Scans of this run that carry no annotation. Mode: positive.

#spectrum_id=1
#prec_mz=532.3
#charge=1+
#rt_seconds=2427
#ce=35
230.5  0.261
304.3  0.251
309.3  0.272
322.3  0.405
398.2  1.000
401.1  0.297
411.2  0.578
412.2  0.251
468.9  0.756
532.3  0.415

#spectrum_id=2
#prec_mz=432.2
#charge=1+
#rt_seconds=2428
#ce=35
415.0  1.000

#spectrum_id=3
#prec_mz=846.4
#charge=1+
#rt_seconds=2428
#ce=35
559.4  0.373
683.4  0.968
701.4  0.931
715.5  0.393
716.8  0.356
750.6  0.309
772.0  1.000
823.8  0.377
827.5  0.325
828.4  0.583

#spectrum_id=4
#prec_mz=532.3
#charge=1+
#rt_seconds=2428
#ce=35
177.1  0.288
197.4  0.365
238.5  0.368
243.0  0.283
249.1  0.289
307.2  0.258
314.4  0.379
397.3  0.282
412.1  1.000
469.3  0.273

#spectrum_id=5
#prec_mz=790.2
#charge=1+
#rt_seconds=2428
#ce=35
308.0  0.296
376.0  1.000

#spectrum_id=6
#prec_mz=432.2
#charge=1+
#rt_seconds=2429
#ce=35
415.1  1.000

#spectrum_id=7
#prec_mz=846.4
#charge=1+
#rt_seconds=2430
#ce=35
454.4  0.405
500.2  0.363
619.2  0.580
684.1  0.397
715.4  0.356
772.5  0.608
810.3  0.461
824.0  0.442
827.2  0.628
828.6  1.000

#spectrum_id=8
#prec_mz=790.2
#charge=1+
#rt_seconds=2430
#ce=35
308.0  0.303
376.0  1.000
771.4  0.054

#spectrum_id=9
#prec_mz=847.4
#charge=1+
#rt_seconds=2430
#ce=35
508.5  0.396
603.5  0.481
666.7  0.381
761.7  0.384
772.9  0.548
788.0  0.409
801.5  0.805
819.5  0.389
828.4  1.000
829.2  0.442

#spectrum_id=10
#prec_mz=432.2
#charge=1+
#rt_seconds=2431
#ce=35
415.0  1.000

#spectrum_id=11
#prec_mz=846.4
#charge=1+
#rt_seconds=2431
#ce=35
575.3  0.347
680.1  0.497
683.6  0.615
715.5  0.431
734.5  0.744
759.1  0.578
772.1  1.000
813.0  0.303
828.1  0.805
829.3  0.970

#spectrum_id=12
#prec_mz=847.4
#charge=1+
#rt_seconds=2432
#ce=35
609.1  0.491
705.8  0.648
716.1  0.474
723.1  0.583
759.0  0.580
764.5  0.688
772.9  1.000
811.4  0.897
816.4  0.516
829.2  0.809

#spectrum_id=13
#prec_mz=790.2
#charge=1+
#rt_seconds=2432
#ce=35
308.1  0.300
376.0  1.000
559.1  0.040

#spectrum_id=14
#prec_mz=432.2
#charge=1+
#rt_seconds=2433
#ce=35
415.0  1.000

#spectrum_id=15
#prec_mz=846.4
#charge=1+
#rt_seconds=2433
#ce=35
682.8  0.524
683.6  0.567
715.7  0.424
772.0  0.725
800.4  0.321
810.7  0.345
813.3  0.346
823.6  0.610
827.8  1.000
828.8  0.889

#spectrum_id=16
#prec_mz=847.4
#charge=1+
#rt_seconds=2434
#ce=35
566.5  0.356
587.5  0.387
603.6  0.374
694.5  0.500
709.8  0.332
716.0  1.000
716.7  0.913
749.1  0.365
772.7  0.632
830.0  0.414

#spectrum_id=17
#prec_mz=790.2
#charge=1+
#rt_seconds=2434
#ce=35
308.0  0.378
376.0  1.000

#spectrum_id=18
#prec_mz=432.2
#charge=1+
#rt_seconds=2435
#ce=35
415.0  1.000

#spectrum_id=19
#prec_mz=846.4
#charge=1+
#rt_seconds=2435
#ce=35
683.7  1.000
715.7  0.293
723.8  0.357
737.3  0.318
768.3  0.319
773.0  0.454
814.0  0.329
827.5  0.752
828.3  0.699
829.5  0.307

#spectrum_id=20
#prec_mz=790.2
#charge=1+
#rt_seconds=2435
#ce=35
308.0  0.337
375.9  1.000

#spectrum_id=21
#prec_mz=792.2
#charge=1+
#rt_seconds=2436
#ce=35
308.0  0.254
309.1  0.066
310.1  0.439
375.9  0.548
376.9  0.411
377.9  1.000
773.3  0.117
774.3  0.050

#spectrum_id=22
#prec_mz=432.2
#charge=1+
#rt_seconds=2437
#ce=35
414.5  0.107
415.1  1.000

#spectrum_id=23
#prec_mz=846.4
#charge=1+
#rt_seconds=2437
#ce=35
683.0  0.633
683.6  0.874
715.2  0.242
716.0  0.399
733.7  0.420
758.0  0.256
772.2  1.000
802.4  0.531
827.4  0.419
828.4  0.344

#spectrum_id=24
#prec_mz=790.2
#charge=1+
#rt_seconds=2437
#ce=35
308.1  0.273
375.9  1.000

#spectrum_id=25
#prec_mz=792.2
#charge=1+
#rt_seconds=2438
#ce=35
308.0  0.202
309.0  0.109
310.0  0.323
375.9  0.505
376.9  0.333
378.0  1.000
551.4  0.046
679.5  0.065
773.3  0.054
774.2  0.089

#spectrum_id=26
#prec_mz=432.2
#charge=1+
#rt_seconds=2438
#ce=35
415.0  1.000

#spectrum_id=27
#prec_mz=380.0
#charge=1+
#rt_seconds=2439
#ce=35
311.9  1.000

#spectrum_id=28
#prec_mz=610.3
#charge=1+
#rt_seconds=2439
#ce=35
195.2  0.133
365.3  0.115
368.1  0.124
397.2  0.966
398.2  0.288
436.2  0.137
448.2  1.000
449.3  0.282
577.3  0.214
578.3  0.086

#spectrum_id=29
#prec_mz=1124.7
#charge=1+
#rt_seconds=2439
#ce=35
994.7  0.049
995.6  0.064
1065.6  0.486
1066.6  1.000
1105.7  0.127
1106.7  0.248

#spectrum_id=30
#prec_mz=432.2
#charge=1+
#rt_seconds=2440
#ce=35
415.1  1.000

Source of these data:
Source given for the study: Brassica oleracea var. capitata
MS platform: LTQ-FT (Thermo Fisher Scientific)
Sample: cultivar: YR Seisyun; treatment: 0t compost; tissue: leaf; organism: Brassica oleracea var. capitata
Study: Effect of compost for cabbage metabolites
